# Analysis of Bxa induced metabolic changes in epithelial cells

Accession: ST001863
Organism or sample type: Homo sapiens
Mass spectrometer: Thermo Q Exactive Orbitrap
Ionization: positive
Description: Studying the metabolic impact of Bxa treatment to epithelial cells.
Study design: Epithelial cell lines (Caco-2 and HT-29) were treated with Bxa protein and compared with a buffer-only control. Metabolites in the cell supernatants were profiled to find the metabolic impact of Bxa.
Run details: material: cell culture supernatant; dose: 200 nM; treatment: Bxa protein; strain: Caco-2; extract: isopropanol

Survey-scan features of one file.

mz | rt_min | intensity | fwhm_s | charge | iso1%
198.097 | 4.77 | 1.2e6 | 12 | 1 | 7
198.185 | 4.78 | 2.6e5 | 35 | - | -
309.127 | 4.79 | 1.6e6 | 23 | 1 | 17
515.170 | 4.79 | 2.8e5 | 7 | 1 | 22
198.185 | 4.81 | 2.5e5 | 2 | - | -
158.027 | 4.81 | 2.0e5 | 2 | - | -
180.087 | 4.82 | 3.9e5 | 13 | 1 | 7
137.046 | 4.87 | 1.5e6 | 3 | - | -
215.093 | 4.88 | 3.2e5 | 57 | 1 | 4
137.046 | 4.89 | 1.6e6 | 4 | 1 | 6
158.027 | 4.95 | 2.5e5 | 12 | 1 | 7
150.055 | 4.97 | 4.4e5 | 8 | - | -
214.090 | 5.00 | 2.8e6 | 62 | - | -
196.170 | 5.02 | 2.1e5 | 11 | - | -
381.112 | 5.04 | 8.3e5 | 9 | 1 | 18
403.094 | 5.07 | 3.6e5 | 8 | - | -
426.170 | 5.07 | 2.4e5 | 8 | 1 | 20
203.053 | 5.08 | 7.5e5 | 33 | - | -
152.057 | 5.09 | 2.9e5 | 6 | 1 | 5
263.074 | 5.10 | 3.2e5 | 11 | 1 | 9
298.115 | 5.14 | 4.5e5 | 10 | 1 | 12
196.170 | 5.17 | 2.2e5 | 10 | - | -
300.202 | 5.18 | 2.8e5 | 7 | - | -
182.985 | 5.21 | 2.2e5 | 7 | - | -
172.956 | 5.21 | 2.1e5 | 4 | - | -
198.185 | 5.26 | 3.3e5 | 76 | - | -
196.170 | 5.27 | 2.3e5 | 9 | - | -
122.096 | 5.31 | 3.0e5 | 15 | - | -
190.050 | 5.35 | 3.4e5 | 3 | 1 | 11
144.982 | 5.39 | 2.3e5 | 21 | - | -
196.170 | 5.39 | 2.3e5 | 9 | - | -
141.959 | 5.40 | 5.7e5 | 2 | 1 | 2
182.985 | 5.40 | 2.4e5 | 2 | 1 | 4
122.096 | 5.45 | 2.9e5 | 9 | - | -
436.227 | 5.46 | 9.7e5 | 3 | 1 | 31
205.068 | 5.47 | 6.0e6 | 17 | 1 | 7
402.243 | 5.48 | 5.8e5 | 3 | 1 | 30
244.079 | 5.53 | 5.7e5 | 12 | - | -
196.170 | 5.53 | 2.1e5 | 8 | - | -
122.096 | 5.54 | 3.1e5 | 35 | - | -
222.085 | 5.60 | 1.2e6 | 5 | 1 | 9
183.076 | 5.60 | 1.9e5 | 5 | 1 | 9
388.227 | 5.61 | 3.3e5 | 3 | 1 | 27
358.332 | 5.62 | 3.5e5 | 12 | - | -
367.238 | 5.64 | 4.1e5 | 4 | 1 | 23
420.200 | 5.65 | 2.1e5 | 2 | 1 | 28
442.147 | 5.67 | 9.7e5 | 8 | 1 | 19
335.095 | 5.67 | 2.3e5 | 10 | 1 | 11
330.301 | 5.67 | 1.1e6 | 11 | 1 | 20
381.254 | 5.67 | 2.5e5 | 4 | 1 | 27
130.050 | 5.69 | 2.4e5 | 2 | - | -
182.985 | 5.69 | 2.2e5 | 8 | - | -
292.104 | 5.70 | 7.7e5 | 4 | 1 | 13
262.180 | 5.70 | 6.9e5 | 7 | 1 | 17
316.321 | 5.76 | 4.7e6 | 16 | 1 | 21
244.264 | 5.76 | 2.7e5 | 14 | 1 | 15
130.050 | 5.77 | 9.3e5 | 11 | - | -
229.975 | 5.80 | 3.8e5 | 6 | 1 | 5
370.202 | 5.82 | 7.8e5 | 3 | 1 | 22
262.180 | 5.83 | 8.2e5 | 8 | 1 | 17
258.109 | 5.83 | 3.5e5 | 4 | 1 | 10
112.050 | 5.84 | 4.5e5 | 4 | 1 | 3
290.296 | 5.85 | 2.0e5 | 15 | 1 | 4
288.290 | 5.86 | 1.2e7 | 16 | - | -
404.186 | 5.86 | 3.6e5 | 3 | 1 | 23
166.072 | 5.87 | 4.0e5 | 3 | 1 | 7
289.293 | 5.89 | 2.3e6 | 16 | - | -
235.079 | 5.90 | 2.0e5 | 9 | - | -
356.186 | 5.94 | 2.7e5 | 3 | 1 | 20
146.980 | 5.97 | 4.2e5 | 12 | - | -
141.959 | 5.98 | 2.9e5 | 1 | - | -
214.253 | 5.99 | 5.6e5 | 3 | 1 | 13
301.036 | 5.99 | 2.2e5 | 5 | 1 | 10
244.093 | 6.01 | 2.2e5 | 4 | 1 | 8
112.051 | 6.01 | 2.2e5 | 4 | 1 | 4
180.077 | 6.01 | 2.0e5 | 4 | - | -
198.087 | 6.02 | 9.1e6 | 5 | 1 | 9
367.238 | 6.03 | 3.2e5 | 4 | 1 | 24
127.039 | 6.05 | 1.3e6 | 2 | - | -
97.028 | 6.06 | 8.6e5 | 3 | - | -
130.159 | 6.08 | 2.4e6 | 2 | 1 | 10
360.150 | 6.09 | 1.8e7 | 7 | 1 | 14
325.113 | 6.09 | 6.8e6 | 7 | 1 | 14
353.117 | 6.09 | 3.4e6 | 11 | 1 | 18
343.124 | 6.09 | 2.4e6 | 6 | 1 | 13
127.039 | 6.09 | 2.2e6 | 6 | - | -
145.050 | 6.09 | 2.1e6 | 7 | 1 | 6
163.060 | 6.09 | 9.9e5 | 7 | - | -
259.081 | 6.09 | 9.3e5 | 7 | 1 | 11
180.087 | 6.09 | 8.6e5 | 7 | 1 | 6
198.097 | 6.09 | 7.6e5 | 7 | - | -
307.103 | 6.09 | 7.1e5 | 7 | 1 | 12
342.140 | 6.09 | 3.1e5 | 5 | 1 | 13
527.159 | 6.09 | 2.5e5 | 7 | 1 | 20
702.267 | 6.09 | 2.1e5 | 6 | 1 | 29
289.092 | 6.10 | 2.1e6 | 7 | 1 | 12
97.028 | 6.10 | 1.0e6 | 4 | 1 | 5
522.204 | 6.10 | 1.9e5 | 5 | 1 | 19
130.159 | 6.10 | 2.9e6 | 4 | 1 | 8
85.028 | 6.10 | 8.1e5 | 7 | 1 | 3
